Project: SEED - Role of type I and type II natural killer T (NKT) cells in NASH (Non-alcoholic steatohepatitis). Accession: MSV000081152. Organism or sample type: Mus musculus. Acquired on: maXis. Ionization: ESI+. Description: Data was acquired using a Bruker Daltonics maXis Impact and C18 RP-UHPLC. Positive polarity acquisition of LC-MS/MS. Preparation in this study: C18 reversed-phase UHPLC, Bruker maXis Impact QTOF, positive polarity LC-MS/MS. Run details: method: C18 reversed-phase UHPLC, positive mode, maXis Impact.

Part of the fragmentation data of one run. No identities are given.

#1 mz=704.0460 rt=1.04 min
602.0140: 12
643.9153: 5
644.0118: 100
645.0175: 9

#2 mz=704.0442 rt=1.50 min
84.0801: 5
602.0226: 13
644.0099: 100
645.0071: 11

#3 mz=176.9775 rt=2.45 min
84.9601: 11
120.9513: 8
134.9395: 9
138.9553: 12
140.9565: 10
152.9530: 7
156.9608: 21
157.9592: 8
158.9694: 34
174.9732: 100
176.9789: 48

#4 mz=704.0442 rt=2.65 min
602.0209: 13
644.0109: 100
645.0145: 14

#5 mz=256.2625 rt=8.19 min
84.9595: 6
88.0766: 5
102.0915: 11
256.2617: 100

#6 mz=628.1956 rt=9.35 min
167.0547: 7
223.0625: 58
224.0642: 14
225.0414: 25
266.9979: 8
281.0508: 11
285.0092: 35
286.0115: 8
297.0834: 8
299.0612: 49
300.0632: 11
301.0592: 8
355.0694: 100
356.0697: 33
357.0661: 21
359.0266: 25
371.1001: 21
429.0898: 9

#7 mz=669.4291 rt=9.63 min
87.0442: 13
669.4327: 100

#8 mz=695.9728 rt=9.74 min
87.0437: 100
145.0831: 14
203.1322: 12

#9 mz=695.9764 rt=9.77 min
87.0446: 100
203.1244: 26
675.4383: 19
675.9428: 32

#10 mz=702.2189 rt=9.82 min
73.0474: 15
223.0633: 56
224.0632: 11
225.0430: 14
281.0487: 11
285.0094: 27
299.0606: 49
355.0696: 100
356.0705: 42
357.0646: 16
359.0279: 42
360.0269: 18
361.0262: 11
371.0994: 26
429.0895: 23
698.4654: 17
698.9510: 50
699.4542: 35

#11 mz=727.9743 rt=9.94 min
87.0432: 25
203.1278: 5
649.4229: 6
725.1561: 6
727.9725: 100

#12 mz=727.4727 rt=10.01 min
87.0435: 7
216.9205: 5
724.8173: 5
727.4722: 100

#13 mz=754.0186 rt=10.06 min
87.0446: 100
200.1213: 22
203.1266: 48
233.1714: 13
417.2441: 14
751.4728: 12
754.0176: 14

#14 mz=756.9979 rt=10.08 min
87.0449: 24
88.0468: 4
203.1295: 5
261.1704: 3
475.2872: 3
734.0119: 4
756.9990: 100

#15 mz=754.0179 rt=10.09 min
87.0439: 100
145.0846: 31
200.1226: 21
261.1658: 27
733.4968: 28
733.9861: 20
751.4904: 19

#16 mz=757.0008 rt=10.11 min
87.0443: 22
200.1203: 5
203.1286: 10
649.4232: 3
733.4880: 3
733.9998: 4
756.9933: 100

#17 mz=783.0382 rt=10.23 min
81.0316: 14
87.0434: 100
203.1255: 28
233.1732: 15
261.1695: 14

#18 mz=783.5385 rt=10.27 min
87.0445: 100
117.0897: 18
145.0841: 22
175.1309: 14
203.1289: 28
284.8128: 15
475.2882: 23
762.5199: 14

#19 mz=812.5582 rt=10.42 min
87.0443: 100
145.0854: 10
203.1255: 28
229.1411: 12
475.2844: 10

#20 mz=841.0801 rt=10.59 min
87.0446: 100
145.0851: 28
175.1287: 12
200.1259: 22
203.1268: 26
261.1710: 22
369.7896: 14
475.2907: 15

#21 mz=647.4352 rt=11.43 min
87.0459: 53
90.9768: 100
107.9698: 47
158.9628: 64
226.9507: 86
243.9401: 54
306.8961: 49

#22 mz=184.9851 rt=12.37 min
84.9604: 5
97.9688: 79
101.9495: 8
102.9557: 5
113.9636: 56
115.9783: 10
116.9712: 100
117.9780: 25
118.9426: 21
118.9675: 27
126.9667: 25
127.9746: 6
128.9376: 6
128.9632: 6
131.9734: 22
136.9534: 16
141.9579: 7
159.9689: 6
